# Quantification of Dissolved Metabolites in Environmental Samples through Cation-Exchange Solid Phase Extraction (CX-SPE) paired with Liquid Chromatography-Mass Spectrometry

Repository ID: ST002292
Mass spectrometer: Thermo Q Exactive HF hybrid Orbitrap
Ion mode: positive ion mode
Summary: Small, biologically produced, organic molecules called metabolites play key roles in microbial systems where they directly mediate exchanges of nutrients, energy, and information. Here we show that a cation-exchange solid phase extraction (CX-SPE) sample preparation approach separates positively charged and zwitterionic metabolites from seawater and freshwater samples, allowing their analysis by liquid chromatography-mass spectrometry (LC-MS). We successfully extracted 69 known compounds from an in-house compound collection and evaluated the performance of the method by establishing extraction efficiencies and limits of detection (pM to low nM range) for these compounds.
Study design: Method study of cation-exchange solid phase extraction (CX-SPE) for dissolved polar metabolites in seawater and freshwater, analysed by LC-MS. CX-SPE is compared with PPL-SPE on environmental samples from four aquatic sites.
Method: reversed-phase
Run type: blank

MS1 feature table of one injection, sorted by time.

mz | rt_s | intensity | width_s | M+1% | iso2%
222.527 | 819 | 1.1e5 | 11 | - | -
702.214 | 820 | 1.6e5 | 2 | 61 | 54
188.563 | 821 | 1.8e5 | 3 | - | -
205.017 | 824 | 2.1e5 | 199 | - | -
368.154 | 824 | 1.1e5 | 4 | - | -
181.015 | 824 | 1.6e5 | 66 | - | -
116.977 | 825 | 3.2e5 | 19 | - | -
216.097 | 825 | 1.2e5 | 82 | - | -
140.021 | 825 | 3.6e5 | 88 | - | -
188.564 | 826 | 2.0e5 | 7 | - | -
91.030 | 827 | 1.7e5 | 20 | - | -
102.092 | 827 | 1.6e5 | 10 | - | -
111.522 | 830 | 9.4e4 | 2 | - | -
188.564 | 831 | 1.7e5 | 3 | - | -
576.467 | 832 | 1.6e5 | 3 | - | -
553.391 | 832 | 1.0e5 | 2 | - | -
143.060 | 833 | 2.6e5 | 26 | - | -
111.522 | 833 | 9.7e4 | 1 | - | -
222.528 | 833 | 1.2e5 | 13 | - | -
171.006 | 834 | 1.8e5 | 76 | - | -
102.092 | 835 | 1.5e5 | 3 | - | -
91.030 | 836 | 1.8e5 | 8 | - | -
188.563 | 837 | 1.9e5 | 6 | - | -
368.389 | 838 | 1.2e5 | 3 | - | -
105.045 | 840 | 1.2e5 | 258 | - | -
91.030 | 841 | 1.4e5 | 3 | - | -
188.564 | 841 | 2.0e5 | 7 | - | -
156.991 | 841 | 1.9e5 | 276 | - | -
149.023 | 843 | 5.6e5 | 32 | - | -
123.041 | 843 | 4.9e5 | 63 | - | -
181.015 | 844 | 1.6e5 | 9 | - | -
91.030 | 845 | 1.8e5 | 13 | - | -
149.023 | 846 | 4.7e5 | 2 | - | -
484.473 | 846 | 1.6e5 | 5 | 37 | -
776.233 | 847 | 1.3e5 | 3 | 53 | 68
188.563 | 847 | 1.5e5 | 2 | - | -
94.546 | 848 | 1.3e5 | 19 | - | -
149.023 | 849 | 4.7e5 | 2 | - | -
143.060 | 849 | 2.7e5 | 94 | - | -
564.430 | 849 | 2.0e5 | 2 | 27 | -
123.551 | 849 | 1.3e5 | 11 | - | -
188.563 | 849 | 2.0e5 | 2 | - | -
116.977 | 852 | 2.2e5 | 7 | - | -
188.563 | 852 | 2.1e5 | 3 | - | -
102.092 | 852 | 1.7e5 | 27 | - | -
188.564 | 854 | 2.0e5 | 15 | - | -
181.015 | 854 | 1.8e5 | 16 | - | -
149.023 | 854 | 4.6e5 | 3 | - | -
215.090 | 854 | 1.3e5 | 13 | - | -
110.060 | 855 | 1.4e5 | 346 | - | -
519.140 | 855 | 1.0e5 | 2 | - | -
149.024 | 856 | 4.3e5 | 2 | - | -
132.048 | 856 | 1.4e5 | 312 | - | -
91.030 | 857 | 1.5e5 | 3 | - | -
116.977 | 860 | 2.1e5 | 31 | - | -
132.004 | 862 | 4.4e5 | 39 | - | -
91.030 | 862 | 1.5e5 | 3 | - | -
149.024 | 862 | 4.9e5 | 6 | - | -
144.037 | 863 | 1.4e5 | 13 | - | -
149.023 | 863 | 4.1e5 | 1 | - | -
559.518 | 864 | 1.9e5 | 4 | - | -
582.594 | 864 | 2.1e5 | 3 | 34 | -
91.030 | 864 | 1.5e5 | 3 | - | -
149.024 | 865 | 4.3e5 | 3 | - | -
91.030 | 866 | 1.5e5 | 4 | - | -
102.014 | 868 | 5.5e5 | 4 | - | -
149.024 | 869 | 4.6e5 | 4 | - | -
139.988 | 869 | 2.9e5 | 184 | - | -
102.092 | 869 | 1.5e5 | 4 | - | -
181.015 | 870 | 1.8e5 | 6 | - | -
102.014 | 871 | 4.7e5 | 4 | - | -
91.030 | 871 | 1.4e5 | 3 | - | -
95.050 | 871 | 9.6e4 | 13 | - | -
850.252 | 871 | 1.0e5 | 2 | 74 | 59
149.023 | 873 | 4.9e5 | 2 | - | -
149.024 | 875 | 4.6e5 | 4 | - | -
102.014 | 876 | 4.3e5 | 19 | - | -
318.210 | 876 | 3.4e5 | 3 | 35 | -
313.705 | 876 | 1.3e5 | 3 | 59 | -
553.370 | 876 | 1.1e5 | 3 | - | -
91.030 | 877 | 1.4e5 | 7 | - | -
112.018 | 878 | 3.9e5 | 175 | - | -
132.531 | 878 | 3.0e5 | 152 | - | -
188.564 | 881 | 1.7e5 | 16 | - | -
149.023 | 882 | 4.9e5 | 7 | - | -
91.030 | 882 | 1.5e5 | 4 | - | -
207.018 | 885 | 1.2e5 | 147 | - | -
610.625 | 886 | 1.7e5 | 4 | 43 | -
91.030 | 886 | 1.6e5 | 5 | - | -
587.549 | 886 | 1.5e5 | 4 | 40 | -
141.984 | 889 | 1.2e5 | 158 | - | -
152.107 | 889 | 2.4e5 | 351 | - | -
209.108 | 890 | 1.5e5 | 323 | - | -
210.113 | 891 | 1.1e5 | 266 | - | -
215.090 | 891 | 1.6e5 | 110 | - | -
762.559 | 892 | 2.5e5 | 3 | 53 | 14
188.564 | 892 | 1.5e5 | 5 | - | -
91.030 | 892 | 1.4e5 | 4 | - | -
181.015 | 895 | 2.0e5 | 66 | - | -
149.024 | 896 | 4.7e5 | 141 | - | -
150.521 | 898 | 2.0e5 | 1 | - | -
91.030 | 898 | 1.5e5 | 5 | - | -
188.564 | 900 | 1.3e5 | 36 | - | -
91.030 | 904 | 1.4e5 | 4 | - | -
593.599 | 905 | 1.9e5 | 5 | 39 | -
684.204 | 907 | 4.6e5 | 3 | 60 | 44
91.030 | 908 | 1.2e5 | 2 | - | -
91.030 | 909 | 1.2e5 | 3 | - | -
679.432 | 910 | 1.8e5 | 3 | 48 | -
91.030 | 912 | 1.1e5 | 2 | - | -
155.154 | 912 | 2.6e5 | 334 | - | -
91.030 | 913 | 1.2e5 | 3 | - | -
647.460 | 917 | 4.8e5 | 3 | 44 | 10
91.030 | 917 | 1.3e5 | 2 | - | -
198.011 | 919 | 4.1e5 | 338 | - | -
91.030 | 920 | 1.1e5 | 4 | - | -
91.030 | 924 | 1.2e5 | 2 | - | -
264.160 | 925 | 1.2e5 | 248 | - | -
91.030 | 926 | 1.0e5 | 2 | - | -
91.030 | 928 | 1.2e5 | 4 | - | -
758.223 | 930 | 2.6e5 | 4 | 71 | 48
91.030 | 931 | 1.3e5 | 5 | - | -
110.522 | 933 | 1.2e5 | 3 | - | -
110.522 | 934 | 1.3e5 | 25 | - | -
91.030 | 939 | 1.1e5 | 5 | - | -
101.116 | 941 | 3.0e5 | 367 | - | -
568.567 | 941 | 2.8e5 | 6 | - | -
91.030 | 942 | 1.0e5 | 2 | - | -
181.015 | 942 | 1.6e5 | 7 | - | -
569.571 | 942 | 1.1e5 | 6 | - | -
200.008 | 947 | 1.3e5 | 202 | - | -
181.015 | 948 | 1.3e5 | 4 | - | -
832.242 | 950 | 1.5e5 | 4 | - | -
833.243 | 951 | 1.1e5 | 4 | - | -
181.015 | 952 | 1.3e5 | 8 | - | -
91.030 | 955 | 1.2e5 | 9 | - | -
214.943 | 955 | 9.8e4 | 89 | - | -
181.015 | 958 | 1.3e5 | 9 | - | -
206.154 | 964 | 2.4e5 | 314 | - | -
447.348 | 965 | 9.5e4 | 2 | - | -
181.015 | 975 | 1.0e5 | 39 | - | -
132.102 | 986 | 2.2e5 | 333 | - | -
116.015 | 994 | 1.0e5 | 70 | - | -
203.121 | 1012 | 1.1e5 | 320 | - | -
146.980 | 1020 | 3.1e5 | 276 | - | -
415.212 | 1020 | 1.1e5 | 200 | - | -
229.069 | 1029 | 2.2e5 | 183 | - | -
260.150 | 1030 | 3.3e5 | 242 | - | -
432.239 | 1030 | 1.1e5 | 173 | - | -
228.196 | 1037 | 3.5e5 | 163 | - | -
228.084 | 1037 | 1.6e5 | 136 | - | -
172.153 | 1039 | 1.1e5 | 229 | - | -
136.022 | 1058 | 2.4e5 | 21 | - | -
122.097 | 1069 | 3.6e5 | 191 | - | -
282.132 | 1069 | 4.9e5 | 117 | - | -
276.015 | 1069 | 4.0e5 | 96 | 15 | -
187.127 | 1074 | 2.5e5 | 253 | - | -
108.081 | 1075 | 2.1e5 | 184 | - | -
382.057 | 1075 | 1.6e5 | 101 | - | -
250.178 | 1075 | 1.1e5 | 92 | - | -
94.066 | 1076 | 4.4e5 | 164 | 6 | -
101.108 | 1078 | 3.6e5 | 1 | - | -
123.092 | 1078 | 5.6e5 | 1 | - | -
164.118 | 1078 | 4.9e5 | 2 | - | -
107.050 | 1078 | 4.6e5 | 436 | - | -
204.125 | 1078 | 4.6e5 | 1 | - | -
121.076 | 1078 | 4.1e5 | 1 | - | -
137.107 | 1078 | 3.8e5 | 1 | - | -
210.135 | 1078 | 3.2e5 | 1 | - | -
195.124 | 1078 | 3.0e5 | 1 | - | -
173.082 | 1078 | 2.8e5 | 2 | - | -
222.135 | 1078 | 2.7e5 | 1 | - | -
247.167 | 1078 | 2.3e5 | 1 | - | -
207.124 | 1078 | 2.2e5 | 1 | - | -
224.114 | 1078 | 1.8e5 | 1 | - | -
135.092 | 1078 | 1.8e5 | 2 | - | -
258.147 | 1078 | 1.6e5 | 1 | - | -
232.156 | 1078 | 1.6e5 | 1 | - | -
230.140 | 1078 | 1.4e5 | 1 | - | -
250.130 | 1078 | 1.4e5 | 1 | - | -
133.063 | 1079 | 3.5e5 | 2 | - | -
